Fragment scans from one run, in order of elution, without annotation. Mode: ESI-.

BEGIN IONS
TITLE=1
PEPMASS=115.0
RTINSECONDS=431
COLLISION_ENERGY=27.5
71.0 1
97.0 2
115.0 100
END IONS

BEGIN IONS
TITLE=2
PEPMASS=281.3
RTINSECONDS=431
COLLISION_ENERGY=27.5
175.2 6
218.9 5
220.1 5
235.9 11
237.1 19
253.0 12
255.9 9
258.5 21
259.5 17
260.4 13
262.0 18
263.2 100
264.5 10
271.8 53
272.4 41
281.1 59
END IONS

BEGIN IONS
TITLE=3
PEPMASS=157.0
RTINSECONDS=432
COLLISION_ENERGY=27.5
86.9 1
97.0 1
99.0 1
102.0 1
111.1 2
112.0 1
113.1 5
113.9 1
126.9 1
138.8 4
157.0 100
END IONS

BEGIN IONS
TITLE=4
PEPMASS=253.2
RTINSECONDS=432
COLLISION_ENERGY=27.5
166.0 3
209.1 23
211.0 5
223.2 6
225.0 6
230.9 30
231.8 42
234.0 37
235.0 100
236.0 37
240.6 9
243.2 20
244.1 17
245.0 6
253.3 23
END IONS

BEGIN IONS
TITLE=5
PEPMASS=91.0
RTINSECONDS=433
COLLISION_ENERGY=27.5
59.0 8
71.0 8
89.1 4
91.0 100
END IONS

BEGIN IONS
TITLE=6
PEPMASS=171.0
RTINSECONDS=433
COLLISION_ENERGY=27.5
73.0 3
74.9 2
98.9 1
113.2 2
124.9 8
126.0 3
127.1 43
149.9 3
152.2 9
153.1 15
163.0 3
171.2 100
END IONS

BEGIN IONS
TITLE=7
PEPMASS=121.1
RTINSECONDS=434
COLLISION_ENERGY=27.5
77.1 3
93.0 1
121.0 100
END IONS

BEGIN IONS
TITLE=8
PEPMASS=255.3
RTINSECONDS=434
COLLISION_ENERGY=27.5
138.9 12
193.1 7
210.9 16
212.1 5
214.1 4
223.1 20
224.0 10
227.1 5
231.9 5
232.6 20
233.9 25
235.7 12
236.8 100
237.7 21
244.7 5
245.8 54
246.9 19
255.1 77
END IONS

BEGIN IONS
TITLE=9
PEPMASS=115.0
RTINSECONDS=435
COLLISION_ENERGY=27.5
71.0 1
96.9 2
115.0 100
END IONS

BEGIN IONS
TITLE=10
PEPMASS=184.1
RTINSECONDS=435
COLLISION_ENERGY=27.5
57.2 10
69.0 5
89.0 35
97.1 5
100.9 10
109.0 21
113.0 8
125.1 5
139.1 100
140.0 18
141.1 23
153.1 7
154.0 7
155.2 10
165.0 60
166.1 13
175.2 6
184.0 9
END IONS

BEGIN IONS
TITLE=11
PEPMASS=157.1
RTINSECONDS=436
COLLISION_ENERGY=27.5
71.0 1
87.1 1
100.9 1
111.0 2
113.1 10
125.0 1
128.0 2
129.1 1
139.1 6
157.0 100
END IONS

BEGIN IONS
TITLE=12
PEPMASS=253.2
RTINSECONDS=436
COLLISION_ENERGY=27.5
137.0 6
191.2 8
195.4 10
209.0 17
210.2 4
231.0 4
231.6 14
233.9 33
235.0 100
240.0 3
240.7 6
243.8 20
244.9 27
253.4 31
END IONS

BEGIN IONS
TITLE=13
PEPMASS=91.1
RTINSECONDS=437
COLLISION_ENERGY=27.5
58.9 5
70.9 7
88.8 2
90.9 100
END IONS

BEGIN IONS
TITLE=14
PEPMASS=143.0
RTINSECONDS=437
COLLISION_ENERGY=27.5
97.1 1
98.9 5
101.9 1
124.1 1
124.9 5
143.1 100
END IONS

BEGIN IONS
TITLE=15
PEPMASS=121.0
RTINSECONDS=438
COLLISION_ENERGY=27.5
77.0 5
103.0 1
120.9 100
END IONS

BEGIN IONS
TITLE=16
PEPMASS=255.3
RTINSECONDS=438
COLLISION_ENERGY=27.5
98.9 5
187.0 4
193.2 7
196.8 6
210.8 7
218.8 6
225.9 10
232.9 31
233.9 7
236.1 26
237.0 100
237.8 29
238.4 6
240.1 8
242.2 11
245.6 66
246.8 24
255.1 63
END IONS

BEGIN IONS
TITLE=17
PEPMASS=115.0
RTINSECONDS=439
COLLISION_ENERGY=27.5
70.9 1
96.7 2
114.9 100
END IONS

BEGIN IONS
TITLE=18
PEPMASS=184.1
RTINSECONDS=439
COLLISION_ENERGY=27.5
69.0 20
89.0 51
93.0 8
97.0 12
101.0 20
121.1 8
123.1 10
124.9 22
131.9 6
134.9 5
139.0 100
140.0 29
141.0 14
150.9 7
154.9 5
165.0 64
166.0 30
167.0 8
END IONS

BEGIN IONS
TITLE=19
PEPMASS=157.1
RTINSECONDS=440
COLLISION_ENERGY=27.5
82.0 1
95.0 1
113.0 10
114.1 1
115.0 1
130.0 1
138.1 1
139.1 6
139.9 1
147.2 1
157.1 100
END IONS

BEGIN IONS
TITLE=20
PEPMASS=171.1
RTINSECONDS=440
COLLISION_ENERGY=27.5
75.0 2
82.7 2
96.9 3
109.1 4
112.9 2
114.8 2
124.8 3
126.1 8
127.1 34
128.2 2
143.3 2
150.0 6
152.1 6
153.1 23
154.0 4
158.9 2
163.2 2
171.0 100
END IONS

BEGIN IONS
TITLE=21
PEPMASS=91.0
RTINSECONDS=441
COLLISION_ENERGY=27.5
58.8 4
70.9 8
89.0 3
90.9 100
END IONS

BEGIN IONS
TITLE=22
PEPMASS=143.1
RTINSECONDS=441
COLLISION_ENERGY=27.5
87.0 1
97.1 1
99.0 6
125.1 5
143.1 100
END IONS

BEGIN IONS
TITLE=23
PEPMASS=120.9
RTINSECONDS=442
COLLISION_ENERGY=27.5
77.0 3
120.9 100
END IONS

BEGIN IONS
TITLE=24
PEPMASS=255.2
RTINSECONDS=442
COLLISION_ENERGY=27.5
151.1 3
163.8 3
193.3 5
206.8 10
209.9 6
211.2 38
221.0 15
232.2 4
233.4 45
236.0 42
237.0 76
237.9 29
239.2 4
241.6 5
242.9 8
245.8 48
247.0 31
255.2 100
END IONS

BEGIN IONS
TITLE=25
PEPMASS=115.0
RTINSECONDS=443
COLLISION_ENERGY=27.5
59.0 1
70.9 3
97.0 2
115.0 100
END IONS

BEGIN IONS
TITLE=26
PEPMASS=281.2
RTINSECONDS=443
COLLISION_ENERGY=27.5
127.0 9
216.9 6
224.0 9
237.1 66
238.0 9
253.1 6
254.4 13
259.0 5
259.9 7
263.1 54
264.0 12
268.0 8
269.6 9
271.5 100
272.7 28
277.5 8
279.3 13
281.2 21
END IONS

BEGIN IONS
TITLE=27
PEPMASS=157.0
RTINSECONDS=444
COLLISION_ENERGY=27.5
100.8 1
111.1 3
112.2 2
113.1 5
114.0 1
127.0 1
127.9 1
139.1 7
157.1 100
END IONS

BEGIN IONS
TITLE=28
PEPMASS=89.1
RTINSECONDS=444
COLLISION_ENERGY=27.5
88.0 9
88.9 100
END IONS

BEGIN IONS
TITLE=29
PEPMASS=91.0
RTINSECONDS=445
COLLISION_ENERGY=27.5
59.0 4
70.8 7
89.1 3
90.8 100
END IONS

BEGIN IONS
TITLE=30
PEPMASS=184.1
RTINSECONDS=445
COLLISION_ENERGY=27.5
58.9 4
69.0 9
83.1 7
89.0 31
109.1 9
110.9 10
113.1 9
124.3 4
124.9 4
137.0 11
139.1 65
140.0 9
141.0 16
153.9 5
155.1 10
165.0 100
166.2 6
167.1 7
END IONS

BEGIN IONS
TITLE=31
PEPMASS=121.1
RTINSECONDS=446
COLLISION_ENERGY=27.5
77.0 5
101.1 1
121.0 100
END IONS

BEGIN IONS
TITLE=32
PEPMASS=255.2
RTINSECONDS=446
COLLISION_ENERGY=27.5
114.9 5
134.0 10
135.1 7
192.7 4
199.1 13
210.0 14
211.2 19
216.3 4
226.2 7
232.9 47
234.0 11
235.9 24
236.9 100
238.3 8
241.2 8
242.1 7
245.3 62
255.2 53
END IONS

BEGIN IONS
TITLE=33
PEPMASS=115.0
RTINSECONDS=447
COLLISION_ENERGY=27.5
59.0 1
71.1 1
97.0 2
115.0 100
END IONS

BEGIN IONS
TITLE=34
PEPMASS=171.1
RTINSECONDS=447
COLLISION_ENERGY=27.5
75.0 2
83.1 1
111.1 2
114.0 2
124.9 4
126.0 3
127.0 30
138.7 2
141.2 3
143.0 4
148.5 3
150.0 3
151.9 4
153.0 19
154.0 2
158.9 3
162.8 2
171.0 100
END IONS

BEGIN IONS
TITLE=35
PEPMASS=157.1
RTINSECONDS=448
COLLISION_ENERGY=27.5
59.0 1
101.0 1
112.9 7
114.1 1
137.9 1
139.0 4
140.1 2
149.1 1
157.1 100
END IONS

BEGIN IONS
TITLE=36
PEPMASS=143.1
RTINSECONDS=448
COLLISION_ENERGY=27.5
97.9 1
99.1 4
100.8 1
110.9 1
113.0 1
115.1 1
124.0 1
125.1 6
143.0 100
END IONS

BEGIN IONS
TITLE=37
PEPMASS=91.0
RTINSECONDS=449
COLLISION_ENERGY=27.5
59.0 6
71.0 5
89.2 3
90.9 100
END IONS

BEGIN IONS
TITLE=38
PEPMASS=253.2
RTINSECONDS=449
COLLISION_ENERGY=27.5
178.9 4
193.0 3
209.0 20
211.3 5
222.0 15
230.2 4
231.0 20
233.9 14
234.9 100
236.0 16
244.0 36
253.1 29
END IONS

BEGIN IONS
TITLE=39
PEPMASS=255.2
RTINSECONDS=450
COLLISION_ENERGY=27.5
167.6 6
211.2 10
212.2 15
226.1 12
227.0 20
232.2 10
233.7 28
234.4 9
236.4 67
237.1 80
238.3 21
241.0 11
242.6 44
244.9 14
246.1 16
246.9 6
249.3 9
255.2 100
END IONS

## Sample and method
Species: Rattus norvegicus
Mass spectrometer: Thermo Q Exactive Orbitrap
Material: brain tissue
Method: negative mode, reversed phase C18-PFP
This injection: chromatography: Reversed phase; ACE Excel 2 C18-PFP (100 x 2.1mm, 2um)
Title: Cocaine administration and withdrawal
Accession: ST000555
